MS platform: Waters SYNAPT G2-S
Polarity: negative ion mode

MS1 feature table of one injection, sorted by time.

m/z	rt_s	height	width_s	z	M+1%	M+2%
392.848	32	2.4e2	4	-	-	-
424.817	32	2.0e2	14	-	-	-
246.886	32	1.3e2	19	-	-	-
263.865	33	1.4e2	15	-	-	-
178.976	35	2.2e2	12	-	-	-
631.175	35	1.9e2	20	-	-	-
144.922	36	1.4e2	11	-	-	-
287.890	36	1.2e2	7	-	-	-
247.895	38	1.6e2	12	-	-	-
281.855	38	1.2e2	14	-	-	-
160.893	39	2.1e2	28	-	-	-
335.889	39	1.7e2	7	-	-	-
311.164	39	1.5e2	6	-	-	-
172.992	39	1.4e2	10	-	-	-
459.827	40	1.6e2	13	-	-	-
185.884	40	1.3e2	7	-	-	-
326.903	40	1.2e2	7	-	-	-
149.907	41	2.5e2	11	-	-	-
210.950	41	2.2e2	34	-	-	-
271.873	41	1.4e2	20	-	-	-
159.893	41	1.3e2	18	-	-	-
279.857	42	1.7e2	11	-	-	-
233.931	43	1.5e2	25	-	-	-
440.890	46	2.0e2	11	-	-	-
134.987	46	1.0e2	7	-	-	-
356.829	47	2.1e2	16	-	-	-
307.888	47	1.4e2	12	-	-	-
240.905	48	2.3e2	14	-	-	-
440.884	49	1.7e2	14	-	-	-
397.857	50	1.6e2	30	-	-	-
446.907	50	1.6e2	6	-	-	-
325.181	51	2.5e2	16	-	-	-
335.888	51	1.3e2	15	-	-	-
161.894	51	1.3e2	8	-	-	-
129.976	52	1.7e2	28	-	-	-
475.835	52	1.6e2	13	-	-	-
322.886	52	1.0e2	13	-	-	-
158.979	53	1.2e2	13	-	-	-
262.858	53	9.3e1	8	-	-	-
440.888	54	1.8e2	23	-	-	-
401.831	54	1.6e2	7	-	-	-
185.884	54	1.4e2	8	-	-	-
120.938	54	1.2e2	15	-	-	-
375.877	55	2.9e2	18	-	-	-
427.856	57	1.3e2	24	-	-	-
172.993	57	1.2e2	7	-	-	-
437.846	58	1.9e2	6	-	-	-
391.835	58	1.3e2	9	-	-	-
184.950	58	1.3e2	11	-	-	-
384.937	58	1.3e2	10	-	-	-
164.896	58	1.2e2	14	-	-	-
359.871	59	1.9e2	29	-	-	-
474.184	59	1.5e2	9	-	-	-
174.023	59	9.2e1	8	-	-	-
297.241	59	8.8e1	9	-	-	-
459.828	60	1.5e2	17	-	-	-
317.880	61	2.8e2	12	-	-	-
392.848	61	1.6e2	11	-	-	-
176.961	61	1.5e2	35	-	-	-
118.967	61	1.5e2	20	-	-	-
268.870	61	1.2e2	6	-	-	-
339.200	61	9.4e1	4	-	-	-
240.911	62	2.6e2	10	-	-	-
149.906	62	1.7e2	10	-	-	-
285.906	62	1.1e2	11	-	-	-
316.946	64	2.7e2	35	-	-	-
326.902	64	1.4e2	18	-	-	-
167.917	65	1.3e2	11	-	-	-
146.939	66	2.0e2	10	-	-	-
394.892	66	1.5e2	8	-	-	-
158.894	70	1.4e2	24	-	-	-
446.903	70	1.3e2	9	-	-	-
297.242	70	1.1e2	8	-	-	-
246.885	70	1.1e2	18	-	-	-
231.871	71	1.7e2	10	-	-	-
135.902	72	1.9e2	48	-	-	-
269.211	74	1.8e2	15	-	-	-
166.910	74	1.2e2	4	-	-	-
120.937	75	1.4e2	9	-	-	-
158.083	75	1.3e2	10	-	-	-
156.895	76	1.2e2	27	-	-	-
121.028	76	9.9e1	9	-	-	-
178.050	77	2.2e2	15	-	-	-
371.899	80	2.1e2	10	-	-	-
180.923	80	1.7e2	12	-	-	-
290.885	80	1.1e2	10	-	-	-
285.907	81	1.4e2	26	-	-	-
184.878	81	1.3e2	8	-	-	-
397.858	81	1.3e2	53	-	-	-
427.861	82	1.6e2	8	-	-	-
117.929	82	1.6e2	12	-	-	-
443.865	82	1.5e2	22	-	-	-
262.857	82	1.3e2	9	-	-	-
326.901	83	1.5e2	21	-	-	-
166.925	84	2.4e2	18	-	-	-
631.177	85	2.2e2	17	-	-	-
166.910	85	1.6e2	24	-	-	-
258.915	85	1.1e2	12	-	-	-
385.189	86	2.2e2	7	-	-	-
324.860	86	2.0e2	14	-	-	-
320.886	87	2.1e2	29	-	-	-
196.920	87	1.9e2	28	-	-	-
391.839	87	1.7e2	22	-	-	-
175.961	88	2.4e2	17	-	-	-
369.859	88	1.5e2	20	-	-	-
440.887	90	1.9e2	16	-	-	-
356.828	90	1.9e2	30	-	-	-
329.869	90	1.5e2	8	-	-	-
191.936	90	1.3e2	25	-	-	-
149.908	90	1.1e2	16	-	-	-
307.891	91	1.7e2	14	-	-	-
237.909	91	1.4e2	15	-	-	-
241.905	91	1.4e2	14	-	-	-
164.895	92	1.2e2	9	-	-	-
278.851	92	9.0e1	11	-	-	-
279.855	93	2.1e2	8	-	-	-
176.961	93	1.7e2	10	-	-	-
184.950	93	1.5e2	34	-	-	-
180.912	94	2.6e2	13	-	-	-
146.934	95	2.1e2	21	-	-	-
311.169	95	2.0e2	16	-	-	-
185.884	95	1.6e2	29	-	-	-
210.950	96	2.0e2	10	-	-	-
134.988	96	1.9e2	46	-	-	-
372.901	96	1.9e2	15	-	-	-
129.975	96	1.5e2	20	-	-	-
240.870	96	1.4e2	16	-	-	-
446.904	96	1.2e2	8	-	-	-
359.869	97	3.0e2	24	-	-	-
420.839	97	1.8e2	26	-	-	-
339.198	97	1.3e2	11	-	-	-
290.884	98	1.0e2	6	-	-	-
186.930	98	9.4e1	11	-	-	-
424.815	99	1.8e2	33	-	-	-
161.895	99	1.4e2	8	-	-	-
262.858	101	2.0e2	10	-	-	-
271.876	101	1.5e2	16	-	-	-
371.899	104	1.2e2	5	-	-	-
156.895	105	1.2e2	14	-	-	-
218.982	106	2.5e2	34	-	-	-
339.865	106	2.3e2	69	-	-	-
446.162	106	1.3e2	18	-	-	-
184.876	107	1.8e2	11	-	-	-
631.175	107	1.5e2	11	-	-	-
325.183	108	2.7e2	38	-	-	-
385.188	109	1.8e2	17	-	-	-
164.895	109	1.1e2	7	-	-	-
204.123	110	2.8e2	8	-	-	-
199.007	110	1.5e2	6	-	-	-
236.929	110	1.3e2	13	-	-	-
378.916	112	2.9e2	19	-	-	-
158.979	112	2.1e2	24	-	-	-
375.876	112	1.8e2	45	-	-	-
311.166	113	2.3e2	13	-	-	-
162.983	113	1.3e2	10	-	-	-
166.910	113	1.2e2	9	-	-	-
335.888	113	1.1e2	14	-	-	-
178.949	114	2.7e2	46	-	-	-
211.909	114	2.2e2	8	-	-	-
311.169	114	1.6e2	26	-	-	-
322.885	115	1.5e2	23	-	-	-
285.907	115	1.5e2	21	-	-	-
427.856	119	2.2e2	25	-	-	-
104.954	119	1.4e2	10	-	-	-
211.906	120	1.6e2	10	-	-	-
446.903	120	1.0e2	6	-	-	-
229.874	121	2.3e2	23	-	-	-
440.885	121	1.6e2	13	-	-	-
420.839	121	1.5e2	7	-	-	-
160.893	123	1.3e2	12	-	-	-
196.912	124	1.1e2	11	-	-	-
459.830	124	9.7e1	14	-	-	-
172.097	125	2.3e2	8	-	-	-
297.243	126	9.9e1	16	-	-	-
136.984	127	1.3e2	10	-	-	-
359.870	128	2.4e2	22	-	-	-
631.177	128	2.0e2	5	-	-	-
232.914	128	1.2e2	13	-	-	-
268.868	130	1.6e2	25	-	-	-
166.911	130	1.6e2	7	-	-	-
339.199	131	1.2e2	8	-	-	-
258.916	131	1.2e2	10	-	-	-
100.933	131	1.1e2	9	-	-	-
167.918	134	2.8e2	10	-	-	-
151.013	134	1.9e2	51	-	-	-
120.937	134	1.6e2	22	-	-	-
246.886	134	1.4e2	15	-	-	-
385.187	134	1.1e2	8	-	-	-
134.047	135	2.1e2	28	-	-	-
233.930	135	2.0e2	11	-	-	-
335.891	135	1.7e2	8	-	-	-
178.051	135	1.2e2	8	-	-	-
291.879	136	2.4e2	14	-	-	-
237.907	136	1.8e2	26	-	-	-
247.892	136	1.5e2	13	-	-	-
375.876	137	1.7e2	4	-	-	-
378.913	138	1.7e2	12	-	-	-
352.849	138	1.7e2	7	-	-	-
271.875	139	1.7e2	14	-	-	-
185.884	139	9.7e1	8	-	-	-
459.830	140	1.4e2	12	-	-	-
240.905	141	2.9e2	12	-	-	-
631.181	141	1.3e2	25	-	-	-
135.902	142	2.1e2	17	-	-	-
192.928	142	1.8e2	18	-	-	-
385.191	143	1.8e2	13	-	-	-
446.156	143	1.1e2	12	-	-	-
163.941	146	2.6e2	23	-	-	-
166.910	146	2.1e2	14	-	-	-
114.989	146	1.6e2	11	-	-	-
372.900	146	1.6e2	16	-	-	-
184.951	146	1.4e2	9	-	-	-
311.167	147	2.7e2	11	-	-	-
211.908	147	2.0e2	26	-	-	-
285.909	147	1.8e2	12	-	-	-
210.949	149	1.4e2	15	-	-	-
427.856	150	1.8e2	35	-	-	-
261.849	151	1.9e2	22	-	-	-
397.859	152	1.7e2	13	-	-	-
158.978	152	1.5e2	7	-	-	-
411.976	152	1.5e2	19	-	-	-
237.907	153	1.8e2	21	-	-	-
102.971	154	2.6e2	54	-	-	-
118.966	156	2.0e2	23	-	-	-
162.893	156	1.9e2	19	-	-	-
200.881	157	2.6e2	26	-	-	-
268.866	157	2.3e2	13	-	-	-
437.844	157	1.4e2	7	-	-	-
150.915	158	2.6e2	14	-	-	-
316.950	158	1.3e2	15	-	-	-
413.220	158	1.2e2	11	-	-	-
149.908	159	2.4e2	10	-	-	-
172.991	159	2.0e2	12	-	-	-
323.853	160	2.8e2	7	-	-	-
356.829	160	1.8e2	12	-	-	-
446.903	160	1.7e2	11	-	-	-
160.892	161	2.2e2	16	-	-	-
424.817	162	1.1e2	8	-	-	-
129.975	163	2.6e2	10	-	-	-
111.081	164	1.6e2	5	-	-	-
135.902	164	1.6e2	28	-	-	-
391.844	165	2.0e2	19	-	-	-
385.189	165	1.8e2	23	-	-	-
256.954	165	1.6e2	10	-	-	-
211.908	165	1.6e2	10	-	-	-
285.909	168	1.8e2	9	-	-	-
279.857	168	1.7e2	11	-	-	-
247.891	168	1.5e2	8	-	-	-
161.894	168	9.1e1	10	-	-	-
240.902	169	1.7e2	8	-	-	-
218.982	170	2.2e2	17	-	-	-
200.880	170	9.8e1	5	-	-	-
185.883	171	1.6e2	16	-	-	-
184.950	171	1.3e2	11	-	-	-
372.899	172	2.1e2	9	-	-	-
166.925	173	2.2e2	31	-	-	-
196.913	173	1.4e2	11	-	-	-
316.946	174	2.5e2	12	-	-	-
631.174	174	1.9e2	6	-	-	-
167.918	176	2.5e2	56	-	-	-
268.868	176	2.2e2	10	-	-	-
320.885	176	2.0e2	44	-	-	-
323.856	176	2.0e2	30	-	-	-
397.857	176	1.8e2	14	-	-	-
307.888	178	2.0e2	20	-	-	-
232.915	178	1.3e2	10	-	-	-
297.242	178	1.1e2	10	-	-	-
339.198	179	1.7e2	31	-	-	-
241.901	180	2.4e2	7	-	-	-
158.979	180	1.5e2	8	-	-	-
285.908	181	2.0e2	17	-	-	-
385.189	181	1.9e2	20	-	-	-
151.012	182	2.0e2	26	-	-	-
233.931	183	1.8e2	15	-	-	-
176.960	183	1.3e2	10	-	-	-
136.984	184	1.7e2	17	-	-	-
307.854	185	1.7e2	15	-	-	-
120.938	185	1.1e2	14	-	-	-
180.912	186	1.7e2	5	-	-	-
172.990	186	1.4e2	15	-	-	-
243.882	187	2.5e2	7	-	-	-
210.949	187	1.8e2	33	-	-	-
200.882	187	1.8e2	11	-	-	-
127.015	189	2.8e2	6	-	-	-
225.897	189	1.2e2	9	-	-	-
631.184	190	2.1e2	10	-	-	-
159.894	190	1.8e2	19	-	-	-
232.913	192	1.3e2	11	-	-	-
420.837	193	2.2e2	20	-	-	-
150.915	193	1.9e2	42	-	-	-
317.879	194	2.5e2	55	-	-	-
514.894	194	1.2e2	7	-	-	-
241.901	195	1.7e2	11	-	-	-
307.888	195	1.4e2	10	-	-	-
323.854	196	2.8e2	25	-	-	-
211.908	196	2.6e2	19	-	-	-
307.855	196	2.0e2	10	-	-	-
316.947	196	2.0e2	6	-	-	-
268.869	196	1.9e2	13	-	-	-
184.951	196	1.9e2	11	-	-	-
335.889	196	1.3e2	28	-	-	-
218.982	197	2.2e2	53	-	-	-
320.888	197	1.8e2	12	-	-	-
356.828	197	1.1e2	6	-	-	-
311.835	198	1.3e2	12	-	-	-
375.876	198	1.2e2	12	-	-	-
369.860	200	2.1e2	7	-	-	-
118.967	201	2.0e2	18	-	-	-
166.924	202	2.3e2	25	-	-	-
176.960	203	1.2e2	14	-	-	-
164.895	203	9.8e1	11	-	-	-
311.168	204	2.4e2	25	-	-	-
325.182	204	1.7e2	17	-	-	-
240.906	205	2.9e2	9	-	-	-
427.857	205	2.6e2	11	-	-	-
134.047	206	1.8e2	19	-	-	-
359.869	206	1.7e2	5	-	-	-
146.933	207	2.4e2	8	-	-	-
200.881	207	2.2e2	14	-	-	-
225.896	207	2.0e2	10	-	-	-
161.907	207	9.8e1	7	-	-	-
143.935	209	2.4e2	76	-	-	-
268.869	209	2.1e2	11	-	-	-
261.850	211	1.7e2	33	-	-	-
385.186	212	2.4e2	7	-	-	-
372.896	212	1.8e2	8	-	-	-
120.938	214	1.9e2	8	-	-	-
325.186	214	1.8e2	11	-	-	-
323.218	214	1.5e2	19	-	-	-
185.884	215	2.1e2	36	-	-	-
285.908	217	1.9e2	59	-	-	-
291.880	218	2.4e2	6	-	-	-
117.935	219	2.7e2	6	-	-	-
281.854	219	1.6e2	9	-	-	-
167.918	220	2.4e2	23	-	-	-
339.865	220	1.4e2	20	-	-	-
118.966	222	1.7e2	31	-	-	-
397.858	223	2.9e2	12	-	-	-
375.876	224	2.1e2	29	-	-	-
307.854	224	1.9e2	21	-	-	-
211.909	225	2.2e2	19	-	-	-
136.984	225	2.2e2	12	-	-	-
311.168	225	2.1e2	25	-	-	-
407.849	226	1.9e2	13	-	-	-
446.160	226	1.9e2	17	-	-	-
151.012	229	1.7e2	18	-	-	-
134.047	231	2.2e2	39	-	-	-
256.235	231	2.1e2	9	-	-	-
440.885	231	1.9e2	18	-	-	-
268.868	231	1.8e2	11	-	-	-
158.979	233	1.5e2	29	-	-	-
340.005	233	1.3e2	10	-	-	-
371.900	233	1.1e2	18	-	-	-
240.908	234	2.8e2	9	-	-	-
210.949	234	1.8e2	19	-	-	-
427.856	234	1.4e2	17	-	-	-
159.894	235	1.2e2	10	-	-	-
162.894	236	2.4e2	13	-	-	-
420.836	236	2.1e2	12	-	-	-
421.839	236	1.4e2	13	-	-	-
166.924	237	2.1e2	18	-	-	-
384.935	237	1.9e2	9	-	-	-
146.932	237	1.9e2	13	-	-	-
180.912	237	1.4e2	8	-	-	-
121.029	238	1.4e2	4	-	-	-
256.954	238	1.2e2	17	-	-	-
323.854	239	2.3e2	6	-	-	-
148.900	239	1.8e2	10	-	-	-
631.180	240	2.0e2	24	-	-	-
317.879	240	1.6e2	10	-	-	-
325.182	241	2.2e2	31	-	-	-
316.946	241	2.2e2	8	-	-	-
150.915	241	2.1e2	16	-	-	-
424.814	241	1.6e2	12	-	-	-
359.871	242	2.3e2	15	-	-	-
149.908	242	1.6e2	13	-	-	-
237.910	242	1.6e2	8	-	-	-
160.894	242	1.5e2	15	-	-	-
243.878	244	2.3e2	18	-	-	-
233.930	244	2.0e2	17	-	-	-
391.844	244	1.5e2	20	-	-	-
172.992	246	2.2e2	16	-	-	-
117.936	246	1.8e2	21	-	-	-
240.910	247	2.7e2	18	-	-	-
184.950	249	1.6e2	12	-	-	-
173.871	249	1.1e2	10	-	-	-
413.220	250	1.2e2	13	-	-	-
323.855	251	2.1e2	9	-	-	-
136.984	251	1.4e2	12	-	-	-
407.847	251	1.0e2	5	-	-	-
118.967	252	1.6e2	8	-	-	-
359.867	253	1.8e2	9	-	-	-
180.913	253	1.3e2	7	-	-	-
127.015	253	1.2e2	6	-	-	-
230.954	255	1.7e2	9	-	-	-
218.981	255	1.7e2	10	-	-	-
311.167	256	1.7e2	13	-	-	-
322.886	256	1.4e2	12	-	-	-
135.902	257	2.2e2	74	-	-	-
146.933	259	2.2e2	9	-	-	-
